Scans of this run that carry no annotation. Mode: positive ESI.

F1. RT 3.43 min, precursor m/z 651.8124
110.0697 41
136.0725 15
150.0887 27
180.0986 28
198.1089 17
214.0826 18
216.1190 82
217.1301 40
234.1302 35
245.1238 20
252.1301 13
262.1020 16
270.1151 78
280.1130 20
313.1497 95
314.1529 17
317.6618 13
337.2167 28
341.1442 45
343.1598 60
344.1613 18
361.1702 57
365.2134 20
371.1549 21
379.1807 21
474.2789 15
480.2473 22
502.2681 25
537.2669 16
609.7914 26
610.2925 20
617.2908 13
624.7971 15
625.3021 16
634.3217 100
635.3248 42

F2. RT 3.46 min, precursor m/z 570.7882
70.0652 10
110.0697 27
120.0799 18
136.0735 100
137.0766 11
155.0791 26
156.0732 9
183.1461 14
217.1303 93
218.1344 13
230.1091 6
235.1408 49
236.1439 8
245.1247 26
252.1087 8
252.1307 15
253.0910 7
263.1347 16
270.1158 68
271.1173 9
317.6652 29
318.1668 7
337.2190 27
338.2221 7
365.2121 20
377.2225 7
405.2192 7
439.7257 13
440.2245 7
474.2735 15
480.2494 13
502.2699 23
503.2738 8
520.2761 6
537.2709 22
538.2706 7

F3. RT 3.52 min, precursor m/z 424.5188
124.0755 13
180.1010 100
181.1042 14
303.1691 16
304.1726 3

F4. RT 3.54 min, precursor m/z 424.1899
124.0755 14
180.1015 100
181.1048 14
303.1696 15

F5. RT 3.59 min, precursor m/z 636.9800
70.0663 11
110.0712 23
115.0859 3
120.0812 7
129.1017 12
136.0759 7
166.0866 9
169.1334 13
181.0971 6
192.1011 5
197.1280 11
209.0919 6
217.1335 8
226.1551 15
228.1225 3
245.1284 5
246.1309 4
248.1497 4
261.1225 5
263.1381 100
264.1416 21
266.1591 12
273.1438 4
326.1704 10
334.1757 4
372.1909 3
374.1744 4
377.1913 5
395.2031 7
489.2335 4
503.2242 4
526.2429 8
537.2654 3
618.7964 3
633.7992 5
634.3013 5

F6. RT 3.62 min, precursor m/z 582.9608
70.0664 12
110.0709 41
120.0799 13
129.1014 22
136.0748 12
166.0849 7
169.1324 23
181.0977 9
197.1277 13
209.0914 7
217.1337 11
226.1538 28
227.1552 5
230.1123 6
233.1283 7
245.1269 6
248.1498 7
261.1202 6
263.1376 100
264.1411 14
266.1593 24
267.1532 7
274.1535 7
312.1505 5
320.1617 5
326.1680 15
371.6870 9
372.1901 5
377.1911 13
385.6860 6
389.2185 6
395.2019 17
498.2524 7
526.2397 13
579.7902 10
580.2930 6

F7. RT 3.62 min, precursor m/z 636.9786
70.0665 11
110.0714 13
115.0860 3
120.0802 8
129.1019 12
136.0749 9
166.0859 8
169.1321 12
181.0971 4
197.1277 9
209.0924 5
216.1202 3
217.1304 7
226.1535 20
233.1275 11
234.1305 5
261.1187 6
263.1374 100
264.1399 18
265.1440 3
266.1603 5
293.1842 4
326.1675 12
371.6857 3
374.1753 5
376.1847 6
377.1936 4
392.1877 4
395.2014 4
425.6973 3
473.2130 4
489.2314 5
526.2416 3
633.7994 4
634.2708 4
634.3096 4

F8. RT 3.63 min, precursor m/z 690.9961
70.0657 12
110.0726 6
120.0796 6
129.1017 8
136.0755 12
166.0853 11
169.1324 13
181.0963 7
197.1264 10
205.0977 5
217.1322 9
219.1320 6
226.1536 16
229.1532 23
233.0918 10
235.1074 12
245.1257 6
253.1188 5
261.1233 5
263.1014 18
263.1376 100
264.1411 18
281.1122 7
326.1680 12
344.1683 6
374.1759 8
380.1595 12
392.1848 5
410.1676 13
411.1687 5
428.1808 8
428.2144 7
608.3060 13
609.3104 6
638.3143 17
639.3207 7

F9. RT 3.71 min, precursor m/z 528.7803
72.0813 3
86.0962 7
102.0541 5
127.0859 18
132.1013 19
141.1007 20
155.0809 37
156.0820 4
169.0956 15
173.1273 9
186.1230 67
187.0713 4
187.1254 6
189.0866 3
201.1219 7
214.1173 8
217.0800 3
219.1329 26
220.1354 3
229.1158 4
229.1530 11
243.1305 3
256.1276 13
284.1229 100
285.1262 17
300.1522 6
369.2114 25
370.2141 5
383.1916 4
397.2060 40
398.2094 9
468.2799 7
496.2731 10

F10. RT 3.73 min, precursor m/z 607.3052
70.0663 16
120.0802 100
129.1021 17
141.1012 18
169.0958 23
186.1236 12
198.1108 12
199.1068 30
217.1315 44
219.1484 53
227.1007 56
228.1023 17
245.1271 28
247.1419 28
264.1215 32
297.1579 32
298.1625 14
325.1531 13
326.1694 26
327.1683 38
345.1793 43
346.1816 11
355.1635 17
363.1903 11
373.1743 15
396.1908 29
397.1959 12
426.2007 25
444.2111 25
462.2247 15
471.2212 14
506.2590 16
521.2637 20
539.2794 16
551.2759 17
569.2896 15

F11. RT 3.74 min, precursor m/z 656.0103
70.0661 16
120.0797 49
129.1004 30
132.1012 12
143.1173 27
150.0896 12
169.0954 10
170.0793 15
171.1138 18
180.1009 12
186.1236 17
199.1071 36
216.1223 41
217.1324 100
218.1346 17
221.1280 28
223.1431 14
227.1012 62
234.1333 13
243.1319 15
245.1266 48
249.1240 25
269.1476 31
279.1331 25
287.1581 10
297.1445 21
326.1703 37
327.1719 10
445.2454 10
462.2325 10
471.2201 21
493.2455 23
523.2555 13
627.6599 19
627.9976 29
628.3301 21

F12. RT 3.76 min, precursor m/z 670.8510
110.0705 9
120.0804 5
136.0751 20
155.0807 6
173.1276 56
174.1303 6
183.1482 5
201.1222 100
202.1253 11
217.1325 20
233.1270 4
235.1439 9
245.1264 14
252.1326 5
255.1696 4
261.1216 6
270.1186 34
300.1900 49
301.1927 8
317.6682 6
337.2213 15
365.2157 10
439.7271 8
440.2295 5
463.2530 4
474.2817 7
480.2542 11
502.2762 14
503.2775 4
521.2587 10
521.7605 7
537.2773 10
617.3033 5
634.3282 67
635.3309 26
636.3328 5

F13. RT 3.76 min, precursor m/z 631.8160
70.0664 9
120.0795 6
133.0598 7
150.0902 5
155.0787 8
180.0998 9
183.1478 8
213.0848 16
216.1198 12
217.1319 12
218.1469 7
221.1277 9
227.1004 6
230.1123 100
231.1142 14
234.1298 4
245.1278 13
249.1214 5
252.1338 8
279.1334 7
297.1426 5
313.1553 10
326.1685 6
337.2210 18
341.1483 12
343.1648 14
353.1447 6
361.1769 5
365.2162 21
371.1584 14
399.2003 11
407.1782 4
585.2703 7
591.8127 5
609.3357 11
615.2794 6

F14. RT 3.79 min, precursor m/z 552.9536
70.0663 13
86.0977 7
120.0802 100
121.0840 11
129.1014 29
141.1002 15
169.0965 18
186.1227 15
199.1054 24
217.1321 36
219.1482 46
220.1500 8
227.1004 40
228.1026 16
230.1152 14
245.1247 15
247.1431 18
264.1211 35
282.1310 9
297.1547 10
311.1745 23
312.1742 7
326.1703 11
327.1696 12
341.1853 8
345.1779 15
359.1943 12
373.1643 8
396.1912 7
444.2129 15
461.2704 11
462.2274 10
470.2590 8
500.2733 9
506.2566 9
521.2625 11

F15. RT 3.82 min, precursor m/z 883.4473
86.0975 27
200.1378 59
228.1334 80
244.0916 88
245.1845 45
355.1583 40
357.1750 49
358.1340 77
359.2271 38
436.2269 26
449.7044 51
450.2082 28
467.7173 31
471.2177 88
499.2363 37
514.2371 51
517.2484 41
544.2494 100
545.2511 29
562.2586 62
580.2678 44
584.3022 29
585.2902 29
598.2795 34
602.3137 30
677.3256 41
677.8215 28
715.3967 30
734.8429 29
775.8804 32
790.8849 53
791.3868 59
791.8881 35
799.8896 26
808.8984 28
856.9314 34

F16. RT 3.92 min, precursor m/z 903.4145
120.0799 14
136.0742 5
166.0840 5
199.1066 6
207.1114 9
217.1329 4
227.1003 19
235.1063 30
243.1311 4
245.1225 4
263.1369 58
264.1406 9
283.1410 6
311.1056 9
326.1689 4
337.1524 4
339.0989 5
341.1144 8
358.1950 100
359.1256 10
359.1984 18
369.1083 9
377.1341 5
382.1736 48
383.1772 10
387.1183 5
392.1813 4
517.2410 5
521.2573 17
522.2591 4
545.2360 9
588.3002 4
861.3912 4
875.8951 4
876.3986 5
903.4235 7

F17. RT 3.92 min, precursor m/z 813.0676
120.0798 76
169.0976 31
187.1066 28
200.1377 37
217.1323 49
219.1462 53
227.1011 44
228.1332 69
245.1261 35
247.1418 37
264.1209 32
295.1375 32
297.1576 46
323.1694 47
326.1688 26
327.1678 39
343.1600 100
344.1487 25
345.1788 59
355.1623 33
363.1885 36
373.1754 28
392.1909 92
396.1904 30
410.1976 36
426.2002 43
442.2286 51
471.2219 32
491.2592 25
526.2656 25
571.2735 56
640.3627 58
641.3645 25
673.3347 27
684.3515 35
736.3568 33

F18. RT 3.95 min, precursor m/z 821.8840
70.0666 4
166.0860 9
181.0969 4
185.0909 3
209.0912 5
217.1321 10
226.1534 12
233.0937 7
245.1265 7
246.0956 8
261.0894 4
263.1375 100
264.1402 17
311.1050 10
326.1681 6
339.0985 8
341.1141 8
351.0977 3
359.1254 13
369.1095 10
374.1689 5
377.1354 7
387.1205 6
389.2159 4
392.1797 6
588.2995 6
610.8205 3
633.3356 7
714.3782 9
715.3824 4
779.8646 6
780.3667 7
780.8677 4
794.8681 5
795.3714 8
795.8718 4

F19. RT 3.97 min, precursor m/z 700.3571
120.0800 100
169.0961 33
198.1103 28
199.1069 27
204.1328 52
217.1319 74
219.1477 90
227.1006 87
228.1019 25
245.1262 58
247.1423 69
264.1211 74
282.1341 23
297.1577 90
298.1643 24
325.1528 31
326.1686 71
327.1685 89
345.1786 87
346.1816 21
351.2007 55
355.1637 36
363.1896 28
373.1738 30
396.1891 38
426.1997 37
444.2111 31
471.2213 36
658.3372 54
658.8376 48
659.3376 22
673.3417 59
673.8427 55
674.3452 21
676.3644 62
677.3638 26

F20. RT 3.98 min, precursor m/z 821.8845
120.0806 6
166.0851 9
169.1336 4
181.0958 5
209.0889 6
217.1322 12
226.1534 18
233.0944 4
245.1264 12
246.0949 10
263.1375 100
264.1404 22
311.1043 19
326.1685 8
339.1001 14
341.1123 12
359.1245 18
360.1896 7
369.1091 12
377.1392 6
387.1206 7
389.2166 5
392.1797 8
470.2754 4
489.2348 4
588.3004 6
610.8163 4
633.3325 8
714.3759 8
715.3804 5
779.8612 7
780.3634 9
780.8693 4
794.8661 8
795.3674 7
795.8652 5

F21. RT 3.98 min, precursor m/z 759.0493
120.0793 100
169.0958 21
199.1071 18
217.1313 53
219.1478 84
226.1189 24
227.1006 56
244.1272 92
245.1275 50
247.1411 68
251.1369 23
252.1350 20
264.1189 21
269.1048 23
279.1327 18
297.1579 37
323.1669 31
326.1666 32
327.1664 29
345.1764 27
355.1622 21
363.1844 22
380.1703 34
392.1901 55
395.2257 20
396.1893 19
410.1987 31
471.2258 24
485.2379 29
595.7963 18
632.8132 19
673.3381 24
682.3468 31
682.8527 21
747.8643 28
748.3773 20

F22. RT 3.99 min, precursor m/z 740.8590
70.0659 5
120.0802 4
129.1005 3
166.0846 10
167.0805 7
169.1323 3
181.0964 4
185.0904 14
209.0901 6
217.1315 24
218.1353 4
226.1536 25
227.1554 3
233.0939 24
234.0963 3
245.1269 12
261.0888 11
263.1371 100
264.1397 17
326.1693 7
358.1412 4
374.1694 4
389.2169 9
392.1798 3
470.2716 3
489.2315 4
585.3373 4
588.2991 5
610.8168 9
611.3193 8
633.3354 7
634.3409 3
714.3774 12
715.3835 7

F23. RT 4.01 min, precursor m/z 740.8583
70.0661 8
120.0805 4
129.1014 5
166.0851 10
167.0817 7
169.1323 4
181.0955 5
185.0913 17
209.0907 8
217.1319 24
218.1340 5
226.1538 21
227.1559 4
230.1119 6
233.0932 24
245.1265 13
261.0879 11
263.1366 100
264.1406 19
326.1691 9
374.1691 5
389.2163 8
392.1778 4
470.2763 4
479.7564 4
489.2310 5
588.2980 5
610.8168 10
611.3170 7
633.3363 7
714.3802 14
715.3795 6

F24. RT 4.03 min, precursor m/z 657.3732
70.0664 30
86.0966 48
120.0794 21
183.1465 56
211.1416 38
231.1689 100
381.2057 30
381.7061 24
395.2034 85
395.7093 29
396.2077 27
404.7223 31
405.2226 26
410.2072 47
410.7119 45
419.2144 66
419.7165 26
441.3050 34
443.7284 49
444.2335 27
458.7353 44
459.2345 32
467.7390 29
500.2722 62
500.7751 36
501.2738 28
515.2789 48
515.7788 34
524.2810 33
524.7812 24
556.8166 21
572.3206 21
615.3544 29
615.8517 27
630.3564 36
630.8588 32

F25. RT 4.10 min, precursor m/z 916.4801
136.0762 9
197.1255 7
198.1234 8
201.1201 8
226.1182 29
229.1535 33
244.0926 8
261.1186 7
300.1873 12
337.2203 9
341.1466 11
342.1446 10
358.1701 100
359.1733 12
365.2174 8
370.1353 10
372.1539 8
400.1481 17
401.1470 8
418.1545 7
499.1814 19
511.1766 9
529.1877 17
530.1838 8
624.8732 14
769.3793 7
873.9611 15
874.4584 28
874.9608 17
875.4659 8
880.4540 8
882.5117 7
888.9645 30
889.4609 43
889.9635 34
890.4657 17

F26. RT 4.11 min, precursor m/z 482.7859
70.0658 12
110.0696 12
111.0442 7
132.1021 7
183.1474 14
194.1131 18
211.1418 11
221.1378 8
223.1523 11
229.1528 100
230.1427 24
234.1223 58
236.1028 14
241.1159 11
248.1474 8
251.1453 18
254.1096 10
272.1266 8
279.1453 7
301.1646 21
302.1621 7
329.1583 17
331.1712 30
341.1556 10
349.1830 31
359.1698 40
360.1716 10
376.1972 7
377.1808 42
378.1797 7
413.2032 9
442.2414 17
444.2568 8
461.2864 10
472.2535 19
473.2529 10

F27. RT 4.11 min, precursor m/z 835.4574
120.0800 9
136.0745 69
137.0789 8
147.0433 7
169.1317 26
180.1007 7
181.0958 56
197.1261 25
199.1775 6
229.1522 73
230.1564 14
244.1267 11
258.1069 19
264.1310 12
275.1010 22
279.1683 7
292.1268 100
293.1295 14
303.1710 7
310.2119 17
326.1669 7
404.1403 6
410.2459 7
421.1703 59
422.1696 14
589.2919 6
617.2855 13
624.8743 26
625.3723 24
625.8802 9
686.3939 13
689.3945 8
730.3672 16
731.3814 7
787.3938 8
835.4564 39

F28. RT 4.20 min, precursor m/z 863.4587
147.0751 13
201.1219 10
227.0999 6
244.1273 100
245.1297 13
281.1234 3
299.1337 6
300.1889 13
337.2212 8
365.2170 8
412.2167 3
463.2510 4
609.3354 6
655.3364 4
776.4237 4

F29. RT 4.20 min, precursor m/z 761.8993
110.0708 8
183.1471 5
211.1441 3
229.1528 100
230.1560 14
251.1486 3
269.1036 3
281.0743 3
295.0899 4
325.1006 4
342.2349 3
407.1914 4
439.2886 6
444.1942 5
459.1995 6
500.7382 4
515.7443 4
605.8043 3
607.3158 4
637.2424 3
667.2565 4
719.8773 8
720.3816 10
720.8799 4
734.8846 13
735.3843 10
735.8854 5
752.8968 4

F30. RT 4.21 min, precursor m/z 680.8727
70.0657 5
110.0709 8
171.0750 5
183.1490 5
189.0857 9
217.0799 17
223.1543 4
229.1532 100
230.1557 13
244.0928 3
251.1480 9
316.1487 6
343.1591 4
365.1911 6
445.1911 5
461.2823 4
461.7302 3
494.2342 4
559.2359 5
593.2989 3
607.3188 5
672.3127 6

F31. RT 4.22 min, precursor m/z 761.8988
110.0698 8
120.0793 5
183.1479 6
211.1436 4
229.1527 100
230.1555 14
231.1594 3
263.0624 3
269.1070 3
281.0751 3
310.1381 4
325.1013 5
343.1109 5
380.1635 5
407.1905 8
425.2016 6
439.2874 6
444.1972 5
459.2036 5
461.2870 4
485.2307 3
500.7392 5
515.7418 4
606.3012 3
620.8071 5
655.3607 5
667.2539 4
673.3376 4
719.8771 8
720.3807 13
720.8806 4
734.8829 7
735.3842 10
735.8824 4
747.8658 4
748.3663 4

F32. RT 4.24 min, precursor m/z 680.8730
70.0659 7
110.0707 13
129.0643 3
171.0763 6
173.0551 3
183.1466 4
189.0871 9
211.1432 4
217.0802 18
223.1558 4
229.1528 100
230.1577 15
251.1477 6
316.1513 5
365.1888 3
445.1978 4
458.1873 3
461.2859 4
478.2769 3
494.2321 5
559.2361 5
593.3046 4
607.3191 4
672.3167 4
673.3182 4

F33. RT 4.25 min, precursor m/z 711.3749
110.0703 12
183.1462 6
198.0750 5
211.1427 6
229.1529 100
230.1566 16
251.1473 5
265.1149 8
293.1102 5
295.1256 8
305.1128 3
313.1375 6
323.1213 5
393.6740 5
408.6790 7
409.1745 3
422.1548 4
434.1518 3
439.2864 6
450.2123 5
465.2225 6
494.2334 5
536.1979 5
555.2821 4
566.2061 6
570.2891 3
570.7926 4
607.3145 4
649.2729 4
669.3540 6
669.8546 8
670.3624 3
679.2888 5
680.2952 3
684.3563 7
684.8615 8

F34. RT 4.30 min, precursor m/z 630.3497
70.0651 12
110.0704 11
120.0800 4
142.0824 5
169.1331 3
180.1019 4
183.1484 5
187.1069 38
188.1101 4
211.1410 4
215.1008 10
217.1322 5
223.1528 6
229.1530 100
230.1544 10
244.0894 3
245.1258 6
251.1488 11
279.1682 5
296.1940 7
338.1291 5
344.1456 6
365.1914 6
376.2188 9
458.1837 10
461.2843 4
473.2717 17
474.2773 5
494.2321 6
495.2318 4
543.2689 3
571.2705 9
572.2686 3
607.3190 6

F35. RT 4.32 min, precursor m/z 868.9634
110.0707 7
166.0477 4
183.1470 4
187.1427 5
211.1416 5
218.0995 3
229.1527 100
230.1559 11
251.1427 6
258.1419 3
261.1208 6
265.1525 11
279.1322 6
293.1471 7
295.1617 13
297.1422 3
313.1739 7
323.1574 7
331.1830 8
439.2879 10
509.2206 4
539.2321 4
552.3714 4
566.2653 4
689.4279 3
713.3727 4
809.3746 4
826.9438 12
827.4442 14
827.9462 8
841.9454 17
842.4497 19
842.9500 10
859.9564 11
860.4581 9
860.9608 5

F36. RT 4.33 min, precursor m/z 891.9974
136.0739 66
169.1333 28
181.0957 41
183.1487 18
197.1272 23
211.1437 19
227.1018 6
229.1548 6
230.1104 6
258.1042 12
264.1331 8
275.1015 19
292.1261 100
293.1319 16
310.2085 9
326.1689 10
342.2364 46
360.1902 6
367.2337 7
404.1469 7
421.1684 68
422.1710 15
510.7989 6
518.2198 9
559.3245 6
617.2893 10
681.4155 31
681.9140 23
682.4195 7
730.3746 15
745.9363 8
746.4400 7
746.9409 7
825.9492 8
826.9503 6
891.9949 65

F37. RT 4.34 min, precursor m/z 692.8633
70.0653 8
120.0796 87
121.0851 9
129.1010 7
143.1160 5
147.1132 6
169.0936 9
186.1248 5
199.1066 8
204.1328 16
217.1318 19
219.1466 7
227.1015 25
230.1127 8
245.1262 14
247.1418 8
267.1473 100
268.1494 26
295.1419 99
296.1469 18
316.1642 5
326.1694 29
327.1729 6
351.2014 18
394.2080 27
395.2108 16
450.2737 11
460.7455 12
465.2438 10
471.2198 9
473.2362 10
474.2402 6
496.2591 6
570.2867 10
676.3625 37
677.3597 15

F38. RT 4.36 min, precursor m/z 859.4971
169.1318 84
183.1483 21
197.1262 48
211.1419 28
212.1028 31
213.0832 23
227.1005 76
230.1115 72
231.1687 50
240.0955 41
241.0800 20
258.1060 100
310.2091 34
326.1673 58
338.1312 37
355.1586 31
409.2033 39
436.2156 20
437.2004 44
441.3058 42
454.2263 32
475.2172 83
510.8033 25
559.3240 23
567.3085 30
583.3207 53
615.8650 41
616.3662 30
730.9468 51
731.4467 53
731.9524 29
744.4130 22
850.4912 43
850.9915 60
851.4943 24
859.4979 100

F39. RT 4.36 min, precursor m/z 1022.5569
231.1687 13
370.1372 21
372.1523 13
382.1370 14
400.1479 28
418.1578 11
441.3039 34
499.1792 36
511.1795 20
529.1893 56
530.1923 16
547.2002 14
725.3112 12
730.9481 17
731.4492 14
838.3936 11
879.9589 15
880.4589 15
936.4993 14
937.0016 13
980.0345 34
980.5354 36
981.0383 23
981.5393 11
986.0367 13
986.5347 16
987.0368 11
995.0392 94
995.5405 100
996.0428 67
996.5433 31
997.0475 10
1013.0509 23
1013.5508 26
1014.0538 17
1022.5571 29

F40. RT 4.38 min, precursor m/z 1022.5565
211.1421 15
231.1683 18
342.1429 12
370.1375 29
372.1523 19
382.1371 15
400.1473 40
418.1579 13
441.3042 37
499.1785 49
500.1825 14
511.1782 23
529.1896 74
530.1925 21
547.2004 15
725.3082 16
730.9475 18
731.4495 15
838.3945 13
879.9586 17
880.4606 16
936.5005 14
937.0012 13
980.0349 35
980.5352 34
981.0370 23
986.0351 13
986.5357 13
995.0395 92
995.5404 100
996.0422 66
996.5439 29
1013.0502 20
1013.5522 23
1014.0526 17
1022.5569 27

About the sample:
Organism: Mus musculus
MS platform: impact
Study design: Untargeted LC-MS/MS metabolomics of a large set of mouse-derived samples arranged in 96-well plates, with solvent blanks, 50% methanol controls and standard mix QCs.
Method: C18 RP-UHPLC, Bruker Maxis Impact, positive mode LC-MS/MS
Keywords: GNPS, Metabolomics, mus musculus
